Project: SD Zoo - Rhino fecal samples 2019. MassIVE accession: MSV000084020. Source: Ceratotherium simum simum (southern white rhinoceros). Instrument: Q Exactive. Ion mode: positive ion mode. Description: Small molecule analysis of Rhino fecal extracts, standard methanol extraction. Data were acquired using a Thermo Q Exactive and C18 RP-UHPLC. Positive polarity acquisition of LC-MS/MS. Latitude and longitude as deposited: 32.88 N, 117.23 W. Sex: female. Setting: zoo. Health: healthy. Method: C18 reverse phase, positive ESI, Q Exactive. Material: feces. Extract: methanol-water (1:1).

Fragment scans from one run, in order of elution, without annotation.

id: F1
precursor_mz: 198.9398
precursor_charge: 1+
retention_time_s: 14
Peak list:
72.0591;30
84.9597;174
134.9990;174
153.0099;101
162.9939;271
172.9785;60
181.9887;83
190.9890;999
191.9904;101
194.9822;87

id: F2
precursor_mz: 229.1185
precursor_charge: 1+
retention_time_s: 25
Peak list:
70.0655;195
72.0811;139
84.0448;125
84.0813;108
86.0966;116
87.0442;80
94.0652;72
100.0758;363
111.0554;97
112.0393;71
118.1201;62
132.0828;67
172.9515;93
183.1131;149
183.1482;111
193.0975;81
205.9289;73
211.1082;144
229.1199;999

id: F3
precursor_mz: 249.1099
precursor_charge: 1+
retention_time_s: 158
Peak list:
89.9973;49
231.0541;227
249.1096;999

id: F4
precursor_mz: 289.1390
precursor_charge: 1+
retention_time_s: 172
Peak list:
51.9405;47
62.9820;99
90.9767;223
159.0798;70
182.0470;61
206.1115;62
232.7998;63
271.1300;75
289.1390;999

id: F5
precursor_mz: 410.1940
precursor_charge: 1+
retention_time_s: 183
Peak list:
54.9111;53
143.0793;61
182.0203;62
210.8070;62
410.1935;999

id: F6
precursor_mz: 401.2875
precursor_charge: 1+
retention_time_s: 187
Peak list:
59.9244;58
70.0241;68
103.9733;64
112.9786;62
183.8734;68
254.1340;75
401.2888;999

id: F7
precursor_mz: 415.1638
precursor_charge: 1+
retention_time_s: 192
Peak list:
209.0481;27
227.0591;297
245.0698;999
246.0738;54
263.0804;533
264.0842;34
415.1642;288

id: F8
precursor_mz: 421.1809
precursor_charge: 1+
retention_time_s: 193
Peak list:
55.9283;35
61.0729;34
63.9214;34
97.1015;39
125.0963;59
189.1119;66
233.0531;70
233.0760;999
234.0789;46
248.7645;38
249.0903;68
251.0877;197
306.1699;35
337.1593;56
339.1744;76
355.1702;56
383.1646;602
383.2090;74
384.1693;44
401.1767;261

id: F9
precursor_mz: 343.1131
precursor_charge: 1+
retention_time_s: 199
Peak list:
156.0984;58
281.1255;69
307.0711;51
312.8427;62
325.1173;301
343.1163;999

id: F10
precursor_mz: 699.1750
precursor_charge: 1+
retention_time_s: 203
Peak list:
249.0433;72
267.0549;25
317.1064;45
325.0751;341
343.0857;420
344.0893;60
361.0952;34
369.0648;858
370.0688;89
387.0754;999
388.0799;85
410.0924;23

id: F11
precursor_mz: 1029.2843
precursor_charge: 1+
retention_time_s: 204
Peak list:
50.0163;47
54.0276;46
161.1139;54
303.1285;54
306.9888;60
325.0764;328
343.0860;332
369.0651;922
370.0667;84
387.0752;999
851.0565;63

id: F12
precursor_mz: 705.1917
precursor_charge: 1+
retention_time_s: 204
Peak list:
88.8867;43
163.9297;50
187.1658;56
205.9674;53
331.0912;137
355.0778;85
375.0819;999
376.0848;151

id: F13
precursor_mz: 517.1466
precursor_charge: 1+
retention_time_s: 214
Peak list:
140.0678;54
152.1440;50
208.2274;57
332.7358;53
392.7184;48
421.0505;48
473.1555;131
517.1471;999

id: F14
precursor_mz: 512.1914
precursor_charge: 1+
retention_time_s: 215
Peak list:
74.9504;41
395.1288;127
413.1361;130
423.1229;999
424.1250;174
441.1315;189
459.1454;291
460.1485;78
477.1552;77

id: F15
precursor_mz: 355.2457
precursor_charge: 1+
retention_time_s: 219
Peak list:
61.9529;55
115.0083;63
152.0247;58
185.1713;64
190.0647;66
355.2461;999

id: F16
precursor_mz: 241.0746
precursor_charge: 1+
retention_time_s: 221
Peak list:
53.9369;14
56.9652;53
68.8787;16
69.0090;15
119.0495;42
135.1547;19
147.0444;24
167.0383;25
171.0331;22
173.0478;26
179.0375;21
185.0484;240
197.0480;63
199.0748;57
203.0589;240
211.0648;105
215.0950;24
221.0703;33
223.0623;180
229.0743;45
241.0745;999

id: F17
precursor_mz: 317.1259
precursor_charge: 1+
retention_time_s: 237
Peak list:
80.1066;69
105.0468;73
299.1024;176
317.1263;999

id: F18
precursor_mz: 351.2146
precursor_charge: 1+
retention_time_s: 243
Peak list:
93.8653;37
123.0423;48
161.0300;48
191.1657;44
344.8546;49
351.2142;999

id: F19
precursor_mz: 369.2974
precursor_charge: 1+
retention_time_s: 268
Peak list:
71.0498;43
123.0423;74
369.2980;999

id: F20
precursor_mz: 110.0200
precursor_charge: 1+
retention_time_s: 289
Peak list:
67.0547;51
72.9375;29
77.9988;86
79.0546;21
81.0700;50
87.0041;999
96.0093;132
97.0096;34
105.0034;44

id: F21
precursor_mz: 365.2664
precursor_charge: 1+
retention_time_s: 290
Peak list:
240.8337;65
271.8395;64
309.2027;99
365.2654;999

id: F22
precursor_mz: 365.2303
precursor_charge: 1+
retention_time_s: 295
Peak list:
53.9187;46
59.0904;43
108.8594;60
126.0524;284
168.1742;56
210.7976;69
240.2325;196
262.2142;275
267.7285;66
278.1786;66
307.2727;295
365.2291;999

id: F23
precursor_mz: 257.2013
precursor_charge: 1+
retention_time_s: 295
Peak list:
65.0505;53
118.8844;80
134.0964;127
140.0682;709
257.2014;999

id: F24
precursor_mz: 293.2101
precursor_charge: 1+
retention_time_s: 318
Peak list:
55.0546;33
67.0545;63
79.0542;77
81.0699;132
85.0873;37
93.0696;71
95.0494;51
95.0855;103
97.0650;37
105.0697;45
107.0852;113
109.1011;78
111.0805;43
121.1010;55
125.0597;168
147.1174;52
149.0961;72
151.1121;60
172.1360;40
275.2007;171
293.2093;999

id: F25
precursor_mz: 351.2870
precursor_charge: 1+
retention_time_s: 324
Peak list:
90.9766;54
93.0701;53
351.2869;999

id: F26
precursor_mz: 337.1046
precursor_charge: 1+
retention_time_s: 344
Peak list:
124.0634;39
207.8765;47
287.1165;59
315.1473;98
337.1040;999

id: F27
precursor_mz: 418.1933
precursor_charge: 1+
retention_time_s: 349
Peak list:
56.9652;88
69.8779;49
170.9630;162
188.1361;58
188.9741;160
278.1998;61
295.1943;176
299.1898;314
313.2071;116
359.1573;101
377.1671;852
392.0994;69
395.1780;999

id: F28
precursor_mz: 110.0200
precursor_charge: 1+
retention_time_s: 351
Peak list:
67.0546;26
72.9377;28
77.9990;91
81.0703;22
87.0041;999
88.0043;36
90.9478;27
96.0093;124
97.0098;34

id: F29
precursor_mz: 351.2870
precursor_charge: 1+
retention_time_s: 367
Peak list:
62.9055;32
84.0053;38
104.1163;40
130.1244;45
179.0683;77
192.9529;41
197.8346;46
293.1364;89
295.2238;46
329.1810;52
351.2876;999

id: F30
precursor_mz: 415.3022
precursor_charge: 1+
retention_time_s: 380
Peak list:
64.9773;17
65.9815;19
115.0367;320
119.0855;97
213.7498;22
306.2565;23
394.2664;21
397.3111;34
415.3034;999

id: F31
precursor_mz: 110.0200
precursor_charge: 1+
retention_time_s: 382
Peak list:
67.0547;40
72.9375;29
77.9989;84
81.0701;24
86.0066;21
87.0042;999
88.0043;57
90.9479;31
96.0094;132
97.0096;24

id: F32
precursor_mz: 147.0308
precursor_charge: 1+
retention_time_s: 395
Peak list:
64.9276;22
97.0075;41
122.0190;55
123.9644;116
124.0150;999
142.0257;135
147.0308;32

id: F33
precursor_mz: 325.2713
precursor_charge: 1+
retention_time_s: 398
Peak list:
55.9182;62
56.9880;54
64.9777;95
85.0924;61
123.0419;120
152.8918;83
193.0833;95
237.1097;89
308.2387;75
325.2717;999

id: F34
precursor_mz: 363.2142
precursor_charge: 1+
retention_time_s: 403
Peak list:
80.0744;52
83.1150;50
90.9765;142
132.8584;57
158.9639;87
363.2145;999

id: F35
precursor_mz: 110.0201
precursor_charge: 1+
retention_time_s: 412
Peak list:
67.0546;29
72.9375;29
77.9990;83
81.0701;24
86.0068;24
87.0042;999
88.0043;76
90.9478;35
96.0094;115
97.0096;45

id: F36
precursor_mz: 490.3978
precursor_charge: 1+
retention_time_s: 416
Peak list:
59.9056;44
314.6869;55
490.3982;999

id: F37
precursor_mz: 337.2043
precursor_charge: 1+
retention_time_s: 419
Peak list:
64.9777;329
123.8923;176
154.0975;126
163.8544;143
264.9224;135
266.0704;141
314.2594;140
337.2049;999

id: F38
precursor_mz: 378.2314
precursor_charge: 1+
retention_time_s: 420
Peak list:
53.0207;58
106.0129;68
107.8500;66
133.9362;72
262.7712;83
337.2052;215
355.2154;999
356.2201;176
371.2322;76
373.2276;329

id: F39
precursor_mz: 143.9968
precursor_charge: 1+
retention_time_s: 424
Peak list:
56.9653;135
62.9294;105
70.0129;153
79.0181;999
84.9599;412
88.0232;676
97.0077;34
97.0284;46
102.9702;56
103.9558;31
120.9649;112
121.9663;676
122.0194;430

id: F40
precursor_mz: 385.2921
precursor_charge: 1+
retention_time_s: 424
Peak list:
75.9792;38
117.0062;43
119.8904;48
123.0417;113
132.0221;45
148.8771;57
237.1098;56
254.9127;51
311.1458;56
385.2935;999

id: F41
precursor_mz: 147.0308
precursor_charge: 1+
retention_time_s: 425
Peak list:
56.9653;38
64.9277;68
91.0541;41
97.0075;38
105.0700;31
105.9537;32
119.0856;81
122.0191;49
123.9645;388
124.0150;999
130.0287;31
142.0255;147
147.0316;36

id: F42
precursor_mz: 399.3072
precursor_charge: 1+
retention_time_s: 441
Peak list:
64.9779;128
85.9346;45
123.0416;56
130.9760;44
142.8290;50
194.9363;65
262.9232;98
399.3083;999

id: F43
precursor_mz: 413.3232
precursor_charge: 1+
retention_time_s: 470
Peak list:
54.9121;64
123.0413;84
136.9365;75
388.3253;69
413.3234;999

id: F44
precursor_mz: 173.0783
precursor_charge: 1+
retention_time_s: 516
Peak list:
53.9108;59
90.9035;75
100.1122;110
149.9407;158
173.0789;999

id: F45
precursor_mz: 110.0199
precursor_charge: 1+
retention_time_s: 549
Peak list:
67.0546;45
68.0499;30
69.0450;54
72.9376;33
77.9989;86
81.0701;35
82.0652;26
83.0606;31
87.0041;999
88.0045;38
90.9478;21
93.0448;32
96.0093;129
97.0097;38

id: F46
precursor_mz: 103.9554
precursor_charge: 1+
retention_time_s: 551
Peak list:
58.0656;138
62.9295;999
65.9930;43

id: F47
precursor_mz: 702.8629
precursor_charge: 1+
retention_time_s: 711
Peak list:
55.9948;33
75.9845;48
90.9767;399
158.9640;573
226.9518;999
294.9377;72
362.9258;115
441.8959;52

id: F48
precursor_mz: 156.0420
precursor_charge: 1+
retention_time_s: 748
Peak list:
60.0115;40
72.9374;812
73.9378;73
74.0967;130
79.0896;49
88.9524;48
90.9479;366
108.9581;87
113.9637;976
114.9480;46
114.9660;76
115.9638;188
126.9550;56
130.0626;134
131.9744;530
132.9761;82
151.9606;47
156.0422;999
